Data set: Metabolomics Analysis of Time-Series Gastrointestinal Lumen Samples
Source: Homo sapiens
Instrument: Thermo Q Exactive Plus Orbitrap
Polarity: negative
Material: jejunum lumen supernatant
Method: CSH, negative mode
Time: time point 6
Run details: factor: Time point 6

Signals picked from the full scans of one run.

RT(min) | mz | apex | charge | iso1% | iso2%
11.81 | 372.274 | 1.6e5 | - | - | -
11.82 | 143.020 | 4.3e5 | - | - | -
11.82 | 141.046 | 4.2e5 | - | - | -
11.82 | 465.324 | 3.7e5 | - | - | -
11.82 | 272.095 | 2.4e5 | - | - | -
11.82 | 391.429 | 1.8e5 | - | - | -
11.82 | 226.053 | 1.8e5 | - | - | -
11.82 | 186.038 | 1.6e5 | - | - | -
11.82 | 494.968 | 1.4e5 | - | - | -
11.82 | 125.042 | 7.2e4 | - | - | -
11.83 | 141.052 | 4.1e5 | - | - | -
11.83 | 212.096 | 2.2e5 | - | - | -
11.83 | 274.181 | 2.0e5 | - | - | -
11.83 | 225.110 | 2.0e5 | - | - | -
11.83 | 375.177 | 9.1e4 | - | - | -
11.83 | 216.996 | 8.0e4 | - | - | -
11.83 | 352.977 | 8.0e4 | - | - | -
11.83 | 246.061 | 6.7e4 | - | - | -
11.83 | 141.009 | 3.2e5 | - | - | -
11.84 | 507.373 | 5.5e5 | - | - | -
11.84 | 492.361 | 4.2e5 | - | - | -
11.84 | 314.927 | 1.9e5 | - | - | -
11.84 | 151.039 | 1.6e5 | - | - | -
11.84 | 232.170 | 6.4e4 | - | - | -
11.85 | 363.256 | 3.1e5 | - | - | -
11.85 | 394.262 | 1.7e5 | - | - | -
11.85 | 220.995 | 8.6e4 | - | - | -
11.85 | 132.055 | 6.7e4 | - | - | -
11.86 | 777.591 | 2.4e5 | 1 | 58 | -
11.86 | 212.052 | 2.4e5 | - | - | -
11.86 | 820.641 | 2.2e5 | - | - | -
11.86 | 450.314 | 2.1e5 | - | - | -
11.86 | 176.982 | 2.1e5 | - | - | -
11.86 | 620.462 | 1.9e5 | - | - | -
11.86 | 213.134 | 1.8e5 | - | - | -
11.86 | 126.344 | 7.2e4 | - | - | -
11.86 | 281.248 | 2.3e5 | - | - | -
11.86 | 357.283 | 9.1e4 | - | - | -
11.86 | 533.405 | 9.0e4 | - | - | -
11.87 | 215.081 | 1.6e5 | - | - | -
11.88 | 344.929 | 8.6e4 | - | - | -
11.89 | 176.982 | 1.9e5 | - | - | -
11.89 | 420.322 | 2.9e5 | - | - | -
11.89 | 118.968 | 2.8e5 | - | - | -
11.89 | 1001.804 | 2.4e5 | - | - | -
11.89 | 336.963 | 2.1e5 | - | - | -
11.89 | 347.010 | 1.9e5 | - | - | -
11.89 | 551.031 | 1.6e5 | - | - | -
11.89 | 320.970 | 1.6e5 | - | - | -
11.89 | 294.179 | 1.5e5 | - | - | -
11.89 | 511.016 | 1.4e5 | - | - | -
11.89 | 115.919 | 1.4e5 | - | - | -
11.89 | 358.945 | 1.4e5 | - | - | -
11.89 | 379.279 | 1.1e5 | - | - | -
11.89 | 396.929 | 7.9e4 | - | - | -
11.89 | 403.305 | 7.7e4 | - | - | -
11.90 | 141.010 | 1.9e5 | - | - | -
11.90 | 497.001 | 1.6e5 | - | - | -
11.90 | 282.975 | 7.9e4 | - | - | -
11.90 | 131.070 | 7.3e4 | - | - | -
11.91 | 210.058 | 2.8e5 | - | - | -
11.91 | 450.314 | 2.2e5 | - | - | -
11.91 | 843.888 | 6.4e4 | - | - | -
11.91 | 188.970 | 6.2e4 | - | - | -
11.92 | 156.980 | 8.8e4 | - | - | -
11.92 | 417.303 | 8.6e4 | - | - | -
11.92 | 350.962 | 7.1e4 | - | - | -
11.92 | 469.264 | 3.0e5 | - | - | -
11.92 | 483.326 | 2.3e5 | - | - | -
11.92 | 391.317 | 1.4e5 | - | - | -
11.92 | 384.970 | 1.4e5 | - | - | -
11.92 | 143.070 | 1.4e5 | - | - | -
11.92 | 210.931 | 1.3e5 | - | - | -
11.92 | 245.067 | 7.9e4 | - | - | -
11.92 | 414.997 | 7.1e4 | - | - | -
11.92 | 706.554 | 6.4e4 | - | - | -
11.92 | 493.358 | 6.3e4 | - | - | -
11.93 | 148.112 | 1.6e5 | - | - | -
11.93 | 215.081 | 1.3e5 | - | - | -
11.94 | 1002.806 | 2.0e5 | - | - | -
11.95 | 212.100 | 2.2e5 | - | - | -
11.95 | 213.089 | 1.8e5 | - | - | -
11.95 | 262.020 | 1.6e5 | - | - | -
11.96 | 332.269 | 7.1e4 | - | - | -
11.96 | 140.984 | 3.0e5 | - | - | -
11.97 | 198.974 | 1.6e5 | - | - | -
11.98 | 429.013 | 6.8e4 | - | - | -
11.99 | 143.020 | 3.5e5 | - | - | -
11.99 | 157.010 | 1.5e5 | - | - | -
11.99 | 409.243 | 7.9e4 | - | - | -
11.99 | 354.264 | 6.4e4 | - | - | -
12.00 | 819.638 | 3.7e5 | - | - | -
12.01 | 481.329 | 5.1e5 | 1 | 39 | -
12.01 | 619.460 | 4.8e5 | - | - | -
12.01 | 777.591 | 2.5e5 | - | - | -
12.01 | 192.957 | 2.1e5 | - | - | -
12.01 | 933.725 | 2.1e5 | - | - | -
12.01 | 891.677 | 2.1e5 | - | - | -
12.01 | 705.551 | 2.0e5 | - | - | -
12.01 | 445.220 | 2.0e5 | - | - | -
12.01 | 795.593 | 1.5e5 | - | - | -
12.01 | 578.415 | 1.5e5 | - | - | -
12.01 | 208.933 | 1.4e5 | - | - | -
12.01 | 885.937 | 1.3e5 | - | - | -
12.01 | 447.217 | 7.4e4 | - | - | -
12.01 | 322.966 | 7.3e4 | - | - | -
12.01 | 508.349 | 7.1e4 | - | - | -
12.01 | 221.154 | 7.0e4 | - | - | -
12.01 | 316.977 | 6.4e4 | - | - | -
12.02 | 308.951 | 7.1e4 | - | - | -
12.02 | 821.640 | 8.0e4 | - | - | -
12.02 | 380.271 | 6.4e4 | - | - | -
12.04 | 941.783 | 1.9e5 | - | - | -
12.04 | 892.679 | 1.5e5 | - | - | -
12.04 | 445.353 | 1.3e5 | - | - | -
12.04 | 403.306 | 1.3e5 | - | - | -
12.04 | 339.199 | 8.7e4 | - | - | -
12.04 | 778.594 | 7.0e4 | - | - | -
12.05 | 137.026 | 1.9e5 | - | - | -
12.05 | 304.209 | 1.7e5 | - | - | -
12.05 | 209.066 | 8.0e4 | - | - | -
12.06 | 316.984 | 1.1e5 | - | - | -
12.06 | 402.937 | 7.5e4 | - | - | -
12.07 | 334.106 | 1.1e5 | - | - | -
12.08 | 405.302 | 1.9e5 | - | - | -
12.08 | 273.978 | 1.3e5 | - | - | -
12.08 | 252.946 | 7.8e4 | - | - | -
12.08 | 435.341 | 6.7e4 | - | - | -
12.08 | 359.152 | 1.8e5 | - | - | -
12.08 | 1013.823 | 1.5e5 | - | - | -
12.08 | 391.317 | 1.4e5 | - | - | -
12.08 | 201.024 | 1.2e5 | - | - | -
12.08 | 417.304 | 1.1e5 | - | - | -
12.08 | 157.014 | 7.7e4 | - | - | -
12.08 | 212.042 | 7.3e4 | - | - | -
12.08 | 320.934 | 6.7e4 | - | - | -
12.08 | 258.079 | 6.5e4 | - | - | -
12.09 | 1056.872 | 2.0e5 | - | - | -
12.09 | 255.153 | 1.8e5 | - | - | -
12.09 | 146.023 | 1.4e5 | - | - | -
12.10 | 482.332 | 1.8e5 | - | - | -
12.10 | 220.019 | 1.7e5 | - | - | -
12.10 | 508.984 | 1.3e5 | - | - | -
12.10 | 391.426 | 9.3e4 | - | - | -
12.11 | 430.968 | 1.6e5 | - | - | -
12.11 | 347.010 | 1.4e5 | - | - | -
12.11 | 423.275 | 7.0e4 | - | - | -
12.11 | 463.011 | 6.6e4 | - | - | -
12.12 | 213.020 | 1.7e5 | - | - | -
12.12 | 212.045 | 1.1e5 | - | - | -
12.12 | 287.197 | 8.2e4 | - | - | -
12.12 | 350.962 | 6.7e4 | - | - | -
12.13 | 115.075 | 1.5e5 | - | - | -
12.14 | 326.187 | 1.4e5 | - | - | -
12.14 | 354.264 | 6.4e4 | - | - | -
12.15 | 1115.890 | 4.7e5 | 1 | 104 | 41
12.15 | 379.267 | 3.8e5 | - | - | -
12.15 | 1073.843 | 3.4e5 | 1 | 79 | 53
12.15 | 927.981 | 2.2e5 | 1 | 76 | -
12.15 | 934.727 | 1.8e5 | - | - | -
12.15 | 137.026 | 1.8e5 | - | - | -
12.15 | 1014.825 | 1.5e5 | - | - | -
12.15 | 391.145 | 1.4e5 | - | - | -
12.15 | 394.262 | 1.2e5 | - | - | -
12.15 | 371.236 | 7.2e4 | - | - | -
12.15 | 214.011 | 6.8e4 | - | - | -
12.15 | 821.637 | 6.4e4 | - | - | -
12.15 | 268.116 | 6.2e4 | - | - | -
12.15 | 337.235 | 2.9e5 | - | - | -
12.15 | 212.052 | 2.7e5 | - | - | -
12.15 | 212.099 | 2.0e5 | - | - | -
12.15 | 388.029 | 1.8e5 | - | - | -
12.15 | 282.975 | 8.1e4 | - | - | -
12.15 | 213.138 | 6.2e4 | - | - | -
12.17 | 308.951 | 6.6e4 | - | - | -
12.17 | 142.022 | 6.3e4 | - | - | -
12.18 | 1055.869 | 3.2e5 | - | - | -
12.18 | 141.022 | 1.6e5 | - | - | -
12.18 | 1057.872 | 1.6e5 | - | - | -
12.18 | 441.279 | 7.6e4 | - | - | -
12.18 | 215.081 | 7.0e4 | - | - | -
12.19 | 445.353 | 7.7e4 | - | - | -
12.19 | 199.044 | 6.7e4 | - | - | -
12.20 | 135.034 | 2.2e5 | - | - | -
12.20 | 137.034 | 1.2e5 | - | - | -
12.20 | 412.965 | 6.2e4 | - | - | -
12.20 | 208.933 | 6.2e4 | - | - | -
12.21 | 435.330 | 9.8e4 | - | - | -
12.21 | 322.966 | 6.6e4 | - | - | -
12.21 | 970.029 | 1.3e5 | - | - | -
12.21 | 215.081 | 9.2e4 | - | - | -
12.23 | 212.927 | 2.5e5 | - | - | -
12.23 | 213.134 | 1.6e5 | - | - | -
12.24 | 213.089 | 1.7e5 | - | - | -
12.24 | 240.105 | 6.4e4 | - | - | -
12.25 | 439.282 | 2.4e5 | - | - | -
12.25 | 199.169 | 2.2e5 | - | - | -
12.25 | 425.337 | 1.2e5 | - | - | -
12.25 | 1371.134 | 1.2e5 | - | - | -
12.25 | 236.104 | 1.2e5 | - | - | -
